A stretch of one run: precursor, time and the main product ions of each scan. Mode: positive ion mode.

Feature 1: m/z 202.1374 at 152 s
>50%: 202.138
15-50%: 125.084 126.091 193.092 195.109
4-15%: 124.075 140.100 166.082 175.082 196.114

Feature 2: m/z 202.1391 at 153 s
>50%: 125.083 202.137
15-50%: 93.073 120.080 126.090 132.082 140.099 193.100 195.106 196.118

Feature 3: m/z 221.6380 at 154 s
>50%: 107.049
15-50%: 206.117
4-15%: 106.067 108.053 141.100 164.075 180.945 198.961 210.030 213.137

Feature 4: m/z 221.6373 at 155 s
>50%: 107.050 206.115
4-15%: 112.114 121.064 149.062 188.174 197.006 202.139
<4%: 178.122 190.946

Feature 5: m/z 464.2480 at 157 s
>50%: 464.248
4-15%: 130.066 175.998 211.997 287.056 302.367 316.216 345.207 401.063 461.692

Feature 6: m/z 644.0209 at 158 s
>50%: 644.015
15-50%: 641.011
4-15%: 248.176 328.969 349.015 380.335 494.499 525.072 536.285 576.037

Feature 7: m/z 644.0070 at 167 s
>50%: 644.012
15-50%: 325.194 642.373
4-15%: 196.142 437.518 438.268 456.275 457.281 582.026 590.302

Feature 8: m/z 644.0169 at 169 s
>50%: 644.015
15-50%: 559.067 642.372
4-15%: 129.055 187.100 198.135 325.183 437.717 506.150 582.743

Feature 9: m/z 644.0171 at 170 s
>50%: 644.014
15-50%: 640.993
4-15%: 206.082 260.123 368.078 409.179 435.916 443.440 557.463 641.691

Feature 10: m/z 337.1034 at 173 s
>50%: 337.099
4-15%: 84.083 86.099 154.820 176.068 182.080 207.053 212.098 263.055 317.164

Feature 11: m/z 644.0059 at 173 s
>50%: 644.007
15-50%: 641.011
4-15%: 201.123 301.081 331.082 399.203 494.263 557.152 603.012 641.326

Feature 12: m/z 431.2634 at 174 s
>50%: 431.263
15-50%: 195.111 287.114 307.186 308.192 429.234
4-15%: 112.076 228.220 242.072 320.798

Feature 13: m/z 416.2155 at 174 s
>50%: 294.155 416.216
15-50%: 193.095 197.080 293.148
4-15%: 86.097 160.102 215.115 393.133 401.475

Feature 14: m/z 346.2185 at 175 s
>50%: 346.218
15-50%: 85.029 287.148
4-15%: 139.114 203.124 271.093 278.124 278.179 283.155 318.146

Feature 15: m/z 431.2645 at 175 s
>50%: 431.265
15-50%: 195.116 307.188
4-15%: 180.100 187.092 227.170 262.191 287.116 308.190 429.208

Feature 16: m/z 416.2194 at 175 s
>50%: 294.157 416.215
15-50%: 295.151 414.281
4-15%: 86.099 249.158 276.143 293.154 349.674 383.208

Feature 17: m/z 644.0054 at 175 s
>50%: 644.007
4-15%: 121.063 262.135 356.423 392.725 411.412 436.215 476.704 502.104 626.099

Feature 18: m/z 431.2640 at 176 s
>50%: 307.186 431.264
15-50%: 248.155
4-15%: 120.080 159.091 180.100 262.197 287.111 301.150 308.186

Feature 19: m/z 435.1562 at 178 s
>50%: 435.155
<4%: 226.084 279.159 282.188 315.137 345.680 381.013 392.164 414.705 417.188

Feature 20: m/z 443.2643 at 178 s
>50%: 443.265
15-50%: 208.123 321.199
4-15%: 131.079 163.124 166.080 262.164 321.113 390.176 441.214

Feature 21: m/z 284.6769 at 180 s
>50%: 222.136
15-50%: 124.074 143.068
4-15%: 127.039 186.090 247.236 251.907 258.067 269.950 270.030

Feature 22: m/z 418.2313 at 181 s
>50%: 294.156 418.234
15-50%: 180.101 293.147 295.160 301.154
4-15%: 120.080 192.101 193.097 358.959

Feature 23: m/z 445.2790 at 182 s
>50%: 445.282
15-50%: 149.107 180.102 321.205
4-15%: 261.157 276.208 301.153 303.164 321.156 443.251

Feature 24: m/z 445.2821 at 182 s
>50%: 180.099 321.203 445.280
15-50%: 126.090 145.133 276.211 301.152 303.167 322.205
4-15%: 403.200

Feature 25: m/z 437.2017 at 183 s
>50%: 437.204
4-15%: 304.169 308.106 335.993
<4%: 117.990 124.080 265.131 299.140 314.149 354.164

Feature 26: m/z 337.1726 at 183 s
>50%: 164.068 182.079
15-50%: 124.078
4-15%: 188.010 261.893 314.152 319.106 320.114 331.207 333.348

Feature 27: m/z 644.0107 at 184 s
>50%: 644.007
4-15%: 364.997 368.051 433.196 456.105 547.841 554.385 641.133 641.248 641.520

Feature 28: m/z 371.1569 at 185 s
>50%: 371.161
4-15%: 86.085 93.076 155.885 163.031 206.105 226.070 265.063 269.917 341.187

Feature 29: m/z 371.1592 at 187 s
>50%: 371.157
4-15%: 241.089 349.002 355.947 358.011
<4%: 183.955 296.984 336.244 353.147 369.188

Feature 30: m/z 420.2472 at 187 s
>50%: 180.101 303.169
15-50%: 124.076 304.171
4-15%: 77.009 181.100 264.105 301.157 303.069 361.052

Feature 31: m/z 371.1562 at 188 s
>50%: 371.158
4-15%: 131.000 155.087 165.098 181.083 227.137 247.930 291.684 313.954 369.300

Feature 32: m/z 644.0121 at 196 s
>50%: 644.008
15-50%: 523.232
4-15%: 121.103 497.252 513.059 542.547 569.168 598.250 642.281 642.357

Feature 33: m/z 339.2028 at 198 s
>50%: 337.103
15-50%: 339.204
4-15%: 124.078 125.089 218.076 277.162 306.110 323.099 334.991 337.183

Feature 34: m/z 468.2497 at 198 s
>50%: 344.171 468.255
15-50%: 285.162 345.164 466.208
4-15%: 270.133 286.165 343.135 466.244 466.285

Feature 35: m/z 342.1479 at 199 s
>50%: 147.061 217.071 342.145
15-50%: 121.065 125.084 135.120 259.047 279.150 307.080 321.152

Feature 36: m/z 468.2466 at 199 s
>50%: 344.169 468.247
15-50%: 211.121 285.160 343.160 345.174 466.251
4-15%: 269.128 271.148 419.137

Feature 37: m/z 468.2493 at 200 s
>50%: 344.172 468.250
15-50%: 211.120 285.159 345.179 466.233
4-15%: 225.134 271.140 343.165 466.284

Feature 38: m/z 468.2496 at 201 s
>50%: 344.173 468.249
15-50%: 225.137 269.130 285.158 343.168 345.174 466.234
4-15%: 270.135 283.144

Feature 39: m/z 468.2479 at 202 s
>50%: 344.172 468.250
15-50%: 285.157 343.164
4-15%: 211.119 212.129 270.131 271.143 345.170 466.228

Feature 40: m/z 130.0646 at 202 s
>50%: 130.063
4-15%: 78.998 88.954 119.012

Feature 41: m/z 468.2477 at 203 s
>50%: 344.171 468.248
15-50%: 285.158 466.235
4-15%: 211.121 225.138 271.143 343.158 345.177 466.175

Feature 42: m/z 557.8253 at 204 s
>50%: 120.076 124.076 133.084 144.081 192.101 254.148 331.124 471.012 549.317 549.830

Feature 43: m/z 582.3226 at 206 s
>50%: 582.318
15-50%: 166.091
4-15%: 169.074 342.249 355.210 416.134 482.120 571.338 571.812 580.364

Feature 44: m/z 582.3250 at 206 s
>50%: 582.324
15-50%: 579.846
4-15%: 86.094 233.075 386.760 403.205 514.140 555.771 571.326 579.320

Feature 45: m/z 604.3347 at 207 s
>50%: 604.343
15-50%: 334.969 359.155
4-15%: 300.148 334.185 343.160 477.139 601.300 601.352 602.358

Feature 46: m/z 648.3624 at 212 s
>50%: 648.367
15-50%: 89.062 279.926
4-15%: 273.320 315.146 396.164 415.656 556.189 633.256 645.322

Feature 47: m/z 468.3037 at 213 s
>50%: 468.303
15-50%: 156.074 344.170 466.226
4-15%: 110.073 211.142 343.164 377.086 424.138 448.181

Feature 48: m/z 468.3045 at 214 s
>50%: 468.304
15-50%: 344.181 422.293
4-15%: 205.126 285.159 299.101 331.102 345.170 424.293 450.170

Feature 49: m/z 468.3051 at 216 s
>50%: 468.302
15-50%: 110.071
4-15%: 133.085 156.074 166.080 209.097 344.166 367.168 381.127 422.300

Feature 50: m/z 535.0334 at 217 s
>50%: 302.985 535.032
15-50%: 183.948 188.072 303.987 348.974
4-15%: 201.958 293.956 319.986 533.034

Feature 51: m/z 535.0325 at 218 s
>50%: 302.985 535.032
15-50%: 188.070 348.972
4-15%: 183.950 201.960 278.985 301.979 303.991 349.978

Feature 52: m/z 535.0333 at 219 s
>50%: 535.034
15-50%: 188.072 302.985 348.974
4-15%: 183.950 201.960 293.955 347.965 349.974 533.036

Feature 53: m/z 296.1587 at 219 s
>50%: 124.075
15-50%: 123.072 125.084 211.118 224.129 225.136 283.140 296.159
4-15%: 126.089 183.089

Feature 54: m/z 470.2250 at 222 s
>50%: 345.141 468.302
15-50%: 346.139 470.226
4-15%: 110.073 156.070 239.118 251.180 347.139 468.243

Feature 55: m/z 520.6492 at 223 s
>50%: 89.060 133.084
15-50%: 80.057 102.066 111.070 124.079 146.092 155.101 177.107 221.133

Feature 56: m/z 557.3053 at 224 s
>50%: 555.297 557.309
15-50%: 133.085 145.015 159.097 220.776 344.176 397.896 548.647 555.625

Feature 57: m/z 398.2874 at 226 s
>50%: 398.286
15-50%: 133.104 301.151 307.144 343.164
4-15%: 157.145 261.080 305.072 334.161 355.996

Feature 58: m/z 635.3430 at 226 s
>50%: 387.190
15-50%: 301.155 357.135 358.149 388.197 464.223 465.221 466.250 511.272 589.301

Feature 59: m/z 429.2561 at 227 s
>50%: 429.257
15-50%: 165.084 166.083
4-15%: 124.072 180.095 186.910 213.084 222.112 288.754 409.762

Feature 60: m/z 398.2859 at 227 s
>50%: 398.287
15-50%: 273.127 366.136
4-15%: 112.989 157.100 166.083 205.043 207.012 236.106 382.273

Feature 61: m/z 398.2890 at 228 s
>50%: 398.286
15-50%: 272.125 343.156
4-15%: 85.030 149.093 166.087 206.117 232.103 273.126 321.194

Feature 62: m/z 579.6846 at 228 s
>50%: 89.061 133.084 177.108
15-50%: 80.055 102.067 117.089 124.083 155.098 199.123 221.135

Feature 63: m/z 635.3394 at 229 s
>50%: 387.188
15-50%: 358.149 388.189 465.223 510.247 511.264 633.326 635.344
4-15%: 299.147 614.327

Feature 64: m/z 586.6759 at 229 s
>50%: 343.161
4-15%: 344.165 464.216 466.229
<4%: 164.066 465.223

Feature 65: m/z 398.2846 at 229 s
>50%: 272.124 398.287
15-50%: 156.068 273.128 377.006
4-15%: 133.100 291.169 343.158 344.159 355.206

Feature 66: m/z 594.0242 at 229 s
>50%: 343.161
15-50%: 344.165 591.313 592.318
4-15%: 133.085 177.112 345.169 466.227 467.233
<4%: 211.120

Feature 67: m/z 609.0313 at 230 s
>50%: 89.061 180.099 303.166
15-50%: 133.086 146.091 155.096 177.108 221.135 301.149
4-15%: 80.057

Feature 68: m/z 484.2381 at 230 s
>50%: 359.153
15-50%: 166.085 180.099 226.103 299.138 331.159 358.143 482.221 484.238
4-15%: 303.168

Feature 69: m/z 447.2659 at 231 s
>50%: 447.267
4-15%: 133.087 171.151 211.110 355.118 365.129 401.303 405.182 413.300 427.188

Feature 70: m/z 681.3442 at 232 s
>50%: 343.159 391.187
15-50%: 208.094 266.095 331.162 344.167 389.173 415.183 556.256 678.317

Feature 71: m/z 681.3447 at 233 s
>50%: 343.160
15-50%: 266.102 291.165 331.162 344.163 391.178 395.158 681.341
4-15%: 238.104 389.164

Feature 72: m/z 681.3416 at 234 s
>50%: 343.160 391.182 556.257
15-50%: 266.094 291.166 344.169 389.166 520.249 663.342 679.320

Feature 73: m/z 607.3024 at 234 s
>50%: 180.098 303.164
15-50%: 124.075 304.173 484.234
4-15%: 182.076 317.147 406.182 482.227 605.320

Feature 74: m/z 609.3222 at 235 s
>50%: 180.099 303.166
15-50%: 164.069 304.164 484.243 609.327
4-15%: 172.942 182.079 301.148 347.167

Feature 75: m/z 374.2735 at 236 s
>50%: 355.260
15-50%: 356.262
4-15%: 145.099 147.115 157.099 159.114 213.162 245.150 337.247 374.277

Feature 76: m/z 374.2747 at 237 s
>50%: 355.261
15-50%: 356.263
4-15%: 145.100 159.115 213.162 245.151 247.170
<4%: 147.117 157.098 173.132

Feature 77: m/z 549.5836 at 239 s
>50%: 89.061 133.086 166.090 177.111
15-50%: 102.069 124.080 146.095 188.104 393.200 413.258

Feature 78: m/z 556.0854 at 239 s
>50%: 89.061 133.086
15-50%: 80.057 146.093 177.110
4-15%: 102.069 168.104 178.114 199.126 301.162

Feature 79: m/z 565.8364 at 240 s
>50%: 89.061 133.086 177.110
15-50%: 80.056 102.068 146.095 155.097 199.125 527.193 545.213

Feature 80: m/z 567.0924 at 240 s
>50%: 89.061 133.087 177.114
15-50%: 80.058 102.069 124.082 146.094 168.104 221.138 527.194

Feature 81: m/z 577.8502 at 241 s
>50%: 89.061 133.087 177.112
15-50%: 80.056 124.082 155.098 168.106 221.139 243.154
4-15%: 131.071

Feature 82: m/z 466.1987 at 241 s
>50%: 466.199
15-50%: 89.060 157.087 177.112 208.127 277.095 290.129
4-15%: 281.230 318.151 379.304

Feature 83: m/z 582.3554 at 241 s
>50%: 133.086
15-50%: 80.056 87.046 89.063 124.079 144.078 177.111 199.123 221.139
4-15%: 343.163

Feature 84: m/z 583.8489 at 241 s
>50%: 89.062 177.110 343.165 462.204
15-50%: 80.057 102.069 124.079 133.086 146.095 199.126

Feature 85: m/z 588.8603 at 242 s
>50%: 343.166
15-50%: 89.061 133.086 177.111 344.170 346.191 464.217 465.227 466.234 587.294

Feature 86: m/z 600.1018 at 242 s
>50%: 89.062 133.086 177.113
15-50%: 102.069 124.080 146.095 155.100 180.102 188.101 199.125

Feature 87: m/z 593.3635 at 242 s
>50%: 343.164 591.319
15-50%: 89.062 133.086 344.171 590.313
4-15%: 188.101 465.228 466.233 467.238

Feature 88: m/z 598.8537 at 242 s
>50%: 89.063 133.086
15-50%: 80.058 87.047 102.070 124.080 146.092 166.090 221.138 299.137

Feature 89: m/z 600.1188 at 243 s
>50%: 89.062 133.086 177.113
15-50%: 102.068 124.082 155.101 166.088 168.108 175.096 188.104

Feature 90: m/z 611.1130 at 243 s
>50%: 89.062 124.081 133.087 155.100 177.113
15-50%: 87.047 102.068 144.079 168.107 199.129

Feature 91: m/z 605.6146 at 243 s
>50%: 89.062 133.086 177.115 180.100
15-50%: 124.081 155.101 166.090 188.103 199.125 301.154

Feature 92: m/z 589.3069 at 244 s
>50%: 343.166 589.307
15-50%: 333.185 344.170 346.191 464.221 465.227 466.229 587.294
4-15%: 348.206

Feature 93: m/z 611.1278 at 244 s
>50%: 89.062 133.087
15-50%: 80.058 124.081 155.097 168.109 177.113 190.122 221.140
4-15%: 180.100

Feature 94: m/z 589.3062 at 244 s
>50%: 343.167 589.309
15-50%: 346.195 464.220 465.225 587.293
4-15%: 333.186 344.170 406.212 466.232

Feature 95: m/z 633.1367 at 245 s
>50%: 89.062 133.086
15-50%: 80.058 102.070 117.093 124.082 146.095 177.112 199.125 221.139

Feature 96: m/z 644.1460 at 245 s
>50%: 89.062 133.087 177.112
15-50%: 80.057 87.047 124.082 155.100 199.125 221.139
4-15%: 102.070

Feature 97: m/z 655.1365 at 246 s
>50%: 89.062 133.087 177.113
15-50%: 87.046 117.091 124.083 166.090 188.104 199.129 655.132

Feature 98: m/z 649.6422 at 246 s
>50%: 89.063 133.087 177.113
15-50%: 102.070 124.086 146.094 166.092 199.128 221.143 254.140

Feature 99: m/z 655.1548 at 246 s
>50%: 89.062 133.087 177.113
15-50%: 87.047 124.082 146.093 155.100 199.124 221.138 243.153

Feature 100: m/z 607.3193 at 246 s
>50%: 166.088
15-50%: 148.076 180.103 291.173 605.304 607.318
4-15%: 167.090 292.175 299.137 480.216

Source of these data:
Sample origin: Homo sapiens
Acquired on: impact
Preparation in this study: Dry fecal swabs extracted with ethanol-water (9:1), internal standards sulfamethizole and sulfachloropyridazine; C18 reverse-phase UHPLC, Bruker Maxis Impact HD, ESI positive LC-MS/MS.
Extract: ethanol-water (9:1)
Clinical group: healthy
Method: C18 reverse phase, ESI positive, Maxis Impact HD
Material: feces
Time: day 6
Study: Malawi Legume Study
Keywords: Stool, metabolomics
